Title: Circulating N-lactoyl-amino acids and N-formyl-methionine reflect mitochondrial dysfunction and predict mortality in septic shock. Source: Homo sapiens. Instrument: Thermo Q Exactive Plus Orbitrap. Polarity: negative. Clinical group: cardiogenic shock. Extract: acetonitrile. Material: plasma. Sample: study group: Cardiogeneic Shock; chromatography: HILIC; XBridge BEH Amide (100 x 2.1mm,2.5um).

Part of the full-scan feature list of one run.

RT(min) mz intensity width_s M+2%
15.01 250.982 1.4e5 73 -
15.01 257.925 1.3e5 42 -
15.01 132.030 5.2e4 44 -
15.01 237.871 4.2e4 29 -
15.01 118.970 3.9e4 69 -
15.01 356.898 3.7e4 39 -
15.01 212.929 3.7e4 43 -
15.01 302.965 2.4e4 46 -
15.03 258.921 5.2e5 46 -
15.03 276.932 2.3e5 43 -
15.03 300.968 2.0e5 43 -
15.03 235.954 1.8e5 89 -
15.03 340.924 1.6e5 51 11
15.03 259.921 9.1e4 41 -
15.03 124.002 6.7e4 42 -
15.03 240.871 5.6e4 29 -
15.03 260.918 5.3e4 42 -
15.03 234.872 4.7e4 22 -
15.03 288.950 4.6e4 29 -
15.03 238.870 4.4e4 27 -
15.03 164.978 3.7e4 54 -
15.03 278.929 3.2e4 51 -
15.03 197.998 3.0e4 60 -
15.03 137.996 3.0e4 46 -
15.03 382.971 2.9e4 54 -
15.03 215.964 2.7e4 30 -
15.03 283.012 2.6e4 43 -
15.03 112.937 2.4e4 27 -
15.03 236.871 2.3e4 31 -
15.05 88.988 3.3e5 35 -
15.05 96.960 1.9e5 43 -
15.05 102.038 1.3e5 80 -
15.05 128.035 8.1e4 842 -
15.05 339.928 5.7e4 44 -
15.07 176.984 1.0e5 54 -
15.07 280.957 2.8e4 47 -
15.07 239.872 2.4e4 21 -
15.10 94.981 2.0e6 7 -
15.12 97.041 6.8e5 47 -
15.12 98.025 4.5e5 88 -
15.12 116.973 9.2e4 42 -
15.12 172.966 3.3e4 20 -
15.14 197.093 7.6e4 54 -
15.14 313.079 5.6e4 31 -
15.14 157.062 4.3e4 97 -
15.14 440.871 3.3e4 39 -
15.14 304.994 3.0e4 43 -
15.14 192.958 2.3e4 38 -
15.16 182.989 7.2e4 60 -
15.16 275.936 6.1e4 43 -
15.16 299.972 5.1e4 44 -
15.18 130.931 5.1e4 31 -
15.20 198.954 1.2e5 42 -
15.20 277.932 5.0e4 42 -
15.23 180.952 3.6e4 51 -
15.25 83.025 9.3e5 69 -
15.25 380.906 4.7e4 38 -
15.25 197.958 3.6e4 35 -
15.25 221.995 2.9e4 33 -
15.25 99.028 2.5e4 82 -
15.27 222.991 1.1e5 37 -
15.27 122.025 8.9e4 13 -
15.27 160.912 3.2e4 54 -
15.29 91.030 3.9e5 63 -
15.29 114.936 1.6e5 38 -
15.29 96.978 9.6e4 37 -
15.29 194.940 6.5e4 39 -
15.29 121.014 3.7e4 41 -
15.29 358.881 3.6e4 30 -
15.29 93.035 3.0e4 58 -
15.31 100.986 2.2e5 67 -
15.31 87.045 1.6e5 80 -
15.31 134.973 1.1e5 22 -
15.31 165.041 1.0e5 30 -
15.31 135.945 5.1e4 38 -
15.31 267.091 4.7e4 80 -
15.31 188.966 2.7e4 47 -
15.31 122.000 2.7e4 34 -
15.31 133.992 2.6e4 17 -
15.34 212.075 2.3e5 76 -
15.34 135.971 7.1e4 37 -
15.34 79.030 3.5e4 25 -
15.34 223.028 3.4e4 39 -
15.34 241.002 3.1e4 29 -
15.34 110.000 3.0e4 31 -
15.34 96.985 2.5e4 44 -
15.34 132.929 2.4e4 30 -
15.34 78.967 2.2e4 25 -
15.36 94.981 2.6e6 24 -
15.36 119.017 1.0e6 47 -
15.36 143.108 2.1e5 41 -
15.36 96.009 2.1e5 76 -
15.36 86.025 1.9e5 51 -
15.36 325.185 1.2e5 18 -
15.36 239.060 1.0e5 35 -
15.36 281.249 7.1e4 22 -
15.36 120.017 6.0e4 43 -
15.36 215.015 4.0e4 58 -
15.36 118.005 3.9e4 41 -
15.36 233.155 3.6e4 39 -
